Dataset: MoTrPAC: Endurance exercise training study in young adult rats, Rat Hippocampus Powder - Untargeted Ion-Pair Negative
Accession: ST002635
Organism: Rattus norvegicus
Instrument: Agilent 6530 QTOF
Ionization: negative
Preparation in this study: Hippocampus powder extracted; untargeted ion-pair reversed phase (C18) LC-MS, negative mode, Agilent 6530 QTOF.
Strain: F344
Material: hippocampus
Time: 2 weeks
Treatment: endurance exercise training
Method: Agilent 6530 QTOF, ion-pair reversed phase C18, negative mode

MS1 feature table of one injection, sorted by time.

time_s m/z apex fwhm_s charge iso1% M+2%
150 134.047 1.4e3 11 - - -
150 407.068 1.3e3 17 - - -
150 710.034 1.1e3 8 - - -
150 692.061 1.0e3 8 - - -
150 540.099 9.8e2 12 - - -
150 525.004 9.8e2 6 - - -
151 534.082 2.2e3 4 - - -
151 429.052 1.3e3 6 - - -
151 587.036 1.2e3 9 - - -
152 505.036 2.3e3 8 - - -
152 574.947 1.2e3 4 - - -
152 627.018 1.1e3 13 - - -
153 638.972 2.1e3 20 - - -
153 620.991 1.8e3 6 - - -
153 545.014 1.6e3 14 - - -
153 744.993 1.2e3 5 - - -
153 796.956 1.2e3 14 - - -
153 572.947 1.0e3 12 - - -
154 734.926 1.4e3 9 - - -
154 714.955 1.4e3 13 1 60 107
154 456.995 1.4e3 27 - - -
154 299.007 1.4e3 12 - - -
154 562.986 1.3e3 18 - - -
154 732.933 1.2e3 16 - - -
154 392.964 1.1e3 17 - - -
154 576.939 1.0e3 12 - - -
154 654.942 9.7e2 6 - - -
155 217.003 2.2e3 22 - - -
155 720.972 1.3e3 16 - - -
155 814.923 1.2e3 7 - - -
155 738.953 1.0e3 9 - - -
155 1079.940 9.7e2 23 - - -
156 463.013 2.6e3 12 - - -
156 538.997 2.4e3 18 - - -
156 381.009 1.4e3 14 - - -
156 482.984 1.1e3 14 - - -
156 478.985 9.5e2 14 - - -
157 580.982 1.1e3 19 - - -
157 650.930 9.6e2 12 - - -
158 662.990 1.4e3 10 - - -
158 640.968 1.2e3 19 1 43 -
158 614.922 1.0e3 16 - - -
159 556.971 2.7e3 17 1 35 60
159 474.968 1.9e3 18 - - -
159 552.884 1.2e3 14 - - -
159 616.928 1.1e3 14 - - -
159 714.885 1.1e3 6 - - -
159 698.934 1.0e3 11 - - -
159 656.954 1.5e3 18 - - -
159 658.944 9.8e2 25 - - -
159 632.953 9.7e2 17 - - -
160 234.975 1.0e3 20 - - -
160 696.920 1.0e3 13 - - -
160 592.940 9.5e2 8 - - -
161 216.854 2.5e3 26 - - -
161 480.985 2.1e3 19 - - -
161 498.983 1.5e3 14 - - -
161 574.953 1.4e3 10 - - -
161 511.952 1.2e3 7 - - -
161 510.934 1.1e3 16 - - -
163 532.922 9.4e2 19 - - -
165 217.854 9.4e2 7 - - -
167 159.940 1.1e3 7 - - -
172 1037.931 3.8e3 116 - - -
172 562.984 1.2e3 3 - - -
185 141.017 1.3e3 9 - - -
189 381.009 1.0e3 31 - - -
190 217.003 1.5e3 29 - - -
191 1051.946 1.2e3 65 - - -
191 456.996 9.9e2 23 - - -
192 616.923 9.9e2 16 - - -
193 576.940 1.0e3 24 - - -
194 538.998 1.2e3 17 - - -
194 656.954 9.7e2 22 - - -
195 966.001 9.6e2 23 - - -
196 498.983 1.2e3 17 - - -
196 658.948 1.1e3 12 - - -
197 422.997 1.1e3 29 - - -
197 299.006 9.7e2 23 - - -
198 598.956 1.4e3 29 - - -
198 529.922 1.2e3 16 - - -
199 556.971 1.4e3 27 - - -
199 592.939 9.5e2 26 - - -
200 574.950 1.3e3 16 - - -
204 130.944 1.1e3 34 - - -
205 158.939 4.1e3 33 - - -
210 516.955 1.2e3 31 - - -
210 957.966 9.3e2 14 - - -
211 102.977 1.1e3 5 - - -
212 134.894 9.3e2 8 - - -
214 1079.941 1.4e3 16 - - -
214 522.064 1.1e3 5 - - -
215 516.048 1.2e3 19 - - -
215 639.081 9.5e2 12 - - -
216 337.062 1.2e3 22 - - -
219 243.977 1.7e3 11 - - -
220 227.961 4.0e3 15 - - -
220 165.960 1.4e3 9 - - -
220 617.100 1.2e3 20 - - -
220 217.962 1.1e3 5 - - -
221 267.074 1.6e3 23 1 24 -
221 98.025 1.3e3 18 - - -
222 315.081 3.1e3 20 1 13 -
222 535.155 1.0e3 19 - - -
223 349.019 2.2e3 16 - - -
223 181.977 1.4e3 18 - - -
224 216.962 2.5e3 11 - - -
224 133.924 1.3e3 11 - - -
224 332.051 1.1e3 17 - - -
225 293.100 1.5e3 8 - - -
225 346.011 1.3e3 14 - - -
225 478.099 1.1e3 16 - - -
227 100.934 3.4e3 15 - - -
227 103.059 1.1e3 7 - - -
228 246.973 4.1e3 15 - - -
228 247.972 1.3e3 11 - - -
228 202.983 1.2e3 15 - - -
229 228.962 1.4e3 9 - - -
231 436.109 1.7e3 11 - - -
232 353.029 1.7e3 9 - - -
233 700.045 1.1e3 10 - - -
233 707.062 9.9e2 6 - - -
237 118.925 1.8e3 5 - - -
239 134.896 1.1e3 5 - - -
243 217.003 1.3e3 15 - - -
243 556.970 1.2e3 12 - - -
244 449.152 1.2e3 10 - - -
244 159.941 1.1e3 6 - - -
245 158.939 4.4e3 17 - - -
245 234.976 9.5e2 15 - - -
246 102.976 1.2e3 12 - - -
250 216.854 1.7e3 18 - - -
250 199.851 1.4e3 17 - - -
251 194.906 1.0e3 9 - - -
252 683.111 1.4e3 6 - - -
252 601.071 1.0e3 7 - - -
252 437.104 1.0e3 6 - - -
253 698.213 1.3e3 5 - - -
253 442.068 1.1e3 12 - - -
254 741.129 9.4e2 4 - - -
255 415.122 1.7e3 6 - - -
257 303.015 9.4e2 18 - - -
258 1041.041 4.1e3 3 - - -
259 125.966 4.3e3 8 - - -
259 100.934 4.2e3 9 - - -
259 436.053 4.0e3 11 1 21 7
259 965.998 2.3e3 4 1 24 -
259 622.001 2.0e3 8 1 33 -
259 320.988 1.9e3 8 - - -
259 317.979 1.2e3 11 - - -
259 458.035 1.2e3 7 - - -
259 117.925 1.0e3 4 - - -
259 472.998 9.8e2 11 - - -
259 643.983 9.7e2 15 - - -
260 318.986 1.6e3 9 - - -
260 636.966 1.0e3 6 - - -
260 131.916 9.6e2 8 - - -
261 88.041 1.1e3 13 - - -
261 165.005 1.0e3 8 - - -
263 1079.942 3.2e3 29 - - -
264 1023.981 1.3e3 5 - - -
267 498.173 1.6e3 8 - - -
267 365.137 1.5e3 8 - - -
270 216.854 1.7e3 5 - - -
274 529.925 1.5e3 9 - - -
275 217.003 1.8e3 7 - - -
278 580.024 1.1e3 9 - - -
279 118.925 1.8e3 35 - - -
279 427.119 1.3e3 5 - - -
279 504.038 1.2e3 10 - - -
279 199.852 1.2e3 15 - - -
280 351.133 2.0e3 7 - - -
280 99.926 1.9e3 13 - - -
280 501.033 1.2e3 7 - - -
280 509.121 1.1e3 11 - - -
280 337.028 1.0e3 9 - - -
280 164.072 9.7e2 8 - - -
281 130.945 2.5e3 15 - - -
281 442.083 1.5e3 7 - - -
281 1033.986 1.3e3 32 - - -
281 117.929 1.2e3 14 - - -
281 246.076 1.1e3 12 - - -
282 486.067 1.3e3 8 - - -
282 404.064 1.1e3 10 - - -
286 132.924 9.7e2 17 - - -
287 1080.944 1.0e3 66 - - -
292 657.945 1.2e3 11 - - -
293 102.976 2.2e3 13 - - -
294 141.017 1.3e3 23 - - -
294 570.106 1.1e3 11 - - -
296 645.089 1.9e3 15 - - -
296 627.016 1.4e3 13 - - -
297 975.207 3.6e3 9 1 38 -
297 997.187 2.2e3 8 - - -
297 601.038 1.4e3 12 - - -
297 660.052 1.3e3 12 - - -
297 365.921 1.1e3 10 - - -
298 603.041 1.6e3 15 - - -
298 982.991 1.1e3 33 - - -
300 634.154 1.1e3 15 - - -
300 658.944 9.9e2 17 - - -
301 234.976 1.3e3 5 - - -
302 511.952 1.1e3 29 - - -
310 429.949 1.1e3 44 - - -
310 425.081 1.1e3 6 - - -
313 742.149 1.1e3 8 - - -
315 557.985 1.4e3 12 - - -
315 560.993 1.2e3 11 - - -
315 579.972 1.0e3 10 - - -
316 891.114 4.1e3 8 1 38 14
316 544.979 2.3e3 9 1 39 -
316 467.035 1.8e3 12 - - -
317 543.020 1.9e3 10 - - -
317 913.097 1.6e3 8 - - -
317 625.024 1.1e3 12 - - -
317 216.854 1.1e3 27 - - -
317 622.910 9.7e2 16 - - -
318 579.966 9.9e2 6 - - -
319 580.977 1.1e3 10 - - -
320 558.991 1.3e3 16 - - -
321 134.895 1.3e3 56 - - -
321 623.882 1.1e3 20 - - -
322 132.924 1.1e3 33 - - -
324 333.059 1.5e3 6 - - -
327 135.030 2.2e3 10 - - -
330 201.957 1.1e3 8 - - -
332 595.936 2.2e3 5 - - -
332 449.974 1.7e3 5 - - -
333 435.959 3.7e3 8 - - -
333 517.977 3.2e3 4 - - -
333 417.948 2.1e3 15 - - -
333 695.965 1.2e3 6 - - -
333 444.991 9.7e2 6 - - -
334 569.065 3.7e3 4 - - -
334 469.037 1.9e3 6 - - -
334 599.996 1.9e3 5 1 63 -
334 447.960 1.2e3 4 - - -
335 465.066 3.0e3 6 1 34 -
335 499.966 2.0e3 7 - - -
335 696.971 1.9e3 6 1 43 -
335 483.076 1.2e3 4 - - -
336 449.071 3.5e3 5 - - -
336 628.885 2.4e3 11 - - -
337 596.943 3.2e3 17 - - -
337 471.051 1.2e3 5 - - -
337 347.026 1.2e3 7 - - -
337 826.901 1.0e3 5 - - -
338 447.014 9.3e2 10 - - -
339 142.999 2.3e3 11 - - -
339 189.004 2.1e3 9 - - -
339 828.914 1.7e3 5 1 52 -
339 365.038 1.3e3 7 - - -
339 238.995 9.7e2 7 - - -
340 632.912 3.2e3 7 - - -
340 808.946 2.2e3 5 - - -
340 630.897 2.1e3 10 - - -
340 897.988 1.4e3 7 - - -
340 563.021 1.3e3 6 - - -
340 399.940 1.3e3 8 - - -
340 597.948 1.2e3 11 - - -
341 830.926 2.3e3 6 1 42 27
341 351.057 2.2e3 6 - - -
341 403.968 2.1e3 8 - - -
341 723.976 1.9e3 7 1 70 -
341 373.039 1.9e3 8 - - -
341 796.973 1.3e3 10 - - -
341 565.036 1.1e3 7 - - -
341 1129.963 9.7e2 5 - - -
341 739.969 9.4e2 10 - - -
342 129.020 3.1e3 9 - - -
342 645.121 2.3e3 10 - - -
342 112.989 1.8e3 7 - - -
342 59.014 1.8e3 6 - - -
342 115.004 1.6e3 8 - - -
342 401.953 1.6e3 10 - - -
342 99.009 1.6e3 9 - - -
342 895.981 1.4e3 9 - - -
343 587.104 4.1e3 6 1 20 -
343 266.090 3.8e3 7 1 23 -
343 738.203 1.9e3 5 - - -
343 145.014 1.0e3 5 - - -
344 647.137 3.8e3 6 1 21 -
344 111.009 9.8e2 11 - - -
345 380.030 3.7e3 9 1 21 -
345 516.008 1.8e3 8 - - -
345 1109.307 1.7e3 4 1 49 -
345 462.034 1.4e3 7 - - -
346 471.105 1.2e3 7 - - -
346 794.960 1.2e3 14 - - -
346 721.966 1.2e3 10 1 59 -
347 422.928 2.5e3 16 - - -
347 690.023 1.0e3 9 1 71 -
351 196.029 1.0e3 5 - - -
352 209.031 4.2e3 8 - - -
353 147.030 3.3e3 7 - - -
353 87.010 2.8e3 6 - - -
353 522.107 2.3e3 4 1 22 -
353 1135.333 1.6e3 8 1 83 -
353 330.081 1.1e3 4 - - -
353 535.029 1.0e3 4 - - -
354 102.976 3.0e3 6 - - -
354 1023.979 2.6e3 9 - - -
354 966.002 9.6e2 13 - - -
354 736.113 9.6e2 4 - - -
355 429.059 3.8e3 4 - - -
356 298.024 2.7e3 5 - - -
356 624.012 2.0e3 4 - - -
356 261.029 1.6e3 4 - - -
356 526.035 1.1e3 5 - - -
357 541.789 3.4e3 4 - - -
357 820.966 2.2e3 4 - - -
357 414.858 2.0e3 5 - - -
357 1017.967 1.4e3 6 - - -
357 625.012 1.3e3 6 - - -
358 412.883 4.3e3 6 - - -
358 684.829 3.6e3 4 - - -
358 888.630 3.2e3 4 - - -
358 443.812 2.5e3 4 - - -
358 512.835 2.3e3 5 - - -
358 737.742 2.0e3 4 - - -
358 790.655 1.8e3 4 - - -
358 778.026 1.5e3 4 - - -
358 444.819 1.2e3 5 - - -
358 857.702 1.2e3 6 - - -
359 196.951 1.6e3 5 - - -
359 608.836 1.5e3 5 - - -
360 314.906 3.8e3 7 - - -
360 716.138 3.6e3 4 - - -
360 618.162 3.0e3 5 - - -
360 510.859 2.5e3 6 - - -
360 388.065 1.4e3 5 - - -
360 897.981 1.3e3 8 - - -
360 828.748 1.3e3 6 - - -
361 526.824 4.0e3 9 - - -
361 630.818 3.9e3 8 - - -
361 836.099 2.0e3 4 - - -
361 428.847 2.0e3 8 - - -
361 728.793 2.0e3 7 - - -
361 709.122 1.0e3 5 - - -
361 762.731 9.9e2 9 - - -
361 940.709 9.6e2 4 - - -
362 842.735 3.4e3 6 - - -
362 434.865 1.5e3 10 - - -
362 848.752 1.2e3 8 - - -
362 956.679 1.1e3 8 - - -
362 330.869 9.7e2 7 - - -
363 532.841 3.6e3 8 - - -
363 646.783 2.3e3 8 - - -
363 962.696 1.5e3 7 - - -
363 611.144 1.3e3 18 - - -
363 858.702 9.7e2 10 - - -
364 750.776 2.5e3 6 - - -
364 864.718 1.8e3 9 - - -
364 554.825 1.2e3 7 - - -
365 652.800 1.9e3 7 - - -
365 766.742 1.1e3 12 - - -
367 548.805 9.8e2 8 - - -
369 136.892 4.3e3 17 - - -
369 124.992 1.9e3 6 - - -
369 135.895 1.3e3 10 - - -
372 694.894 1.6e3 9 - - -
372 153.869 1.1e3 16 - - -
372 378.983 1.1e3 7 - - -
372 590.899 9.5e2 4 - - -
373 476.958 2.4e3 7 - - -
373 574.935 2.1e3 5 - - -
373 872.912 1.6e3 9 - - -
373 850.930 1.6e3 7 - - -
373 1132.941 1.5e3 12 - - -
373 596.916 1.4e3 9 - - -
373 155.866 1.1e3 11 - - -
374 758.970 3.5e3 8 - - -
374 736.987 2.9e3 13 - - -
374 856.946 2.6e3 8 1 17 -
374 1012.982 2.0e3 9 - - -
374 878.931 1.9e3 7 - - -
374 1138.957 1.5e3 8 - - -
374 752.954 1.4e3 8 - - -
374 970.888 1.3e3 7 - - -
374 814.851 1.1e3 8 - - -
374 976.904 1.1e3 5 - - -
375 1018.998 2.5e3 7 1 31 -
375 899.039 2.5e3 11 1 37 15
375 1181.051 2.4e3 7 1 32 -
375 356.999 2.0e3 11 - - -
375 958.973 1.3e3 27 - - -
375 1197.016 1.0e3 8 - - -
375 1105.055 9.8e2 5 - - -
376 1083.075 4.1e3 6 1 31 13
376 823.045 2.1e3 7 1 32 -
376 1175.034 1.6e3 7 - - -
376 1040.983 1.4e3 13 - - -
376 1034.966 1.3e3 13 - - -
376 598.991 9.5e2 6 - - -
377 660.994 2.1e3 8 - - -
377 817.031 2.1e3 6 1 30 -
377 654.976 1.8e3 7 - - -
377 915.007 1.7e3 10 - - -
377 523.099 1.6e3 4 - - -
377 936.989 1.3e3 8 - - -
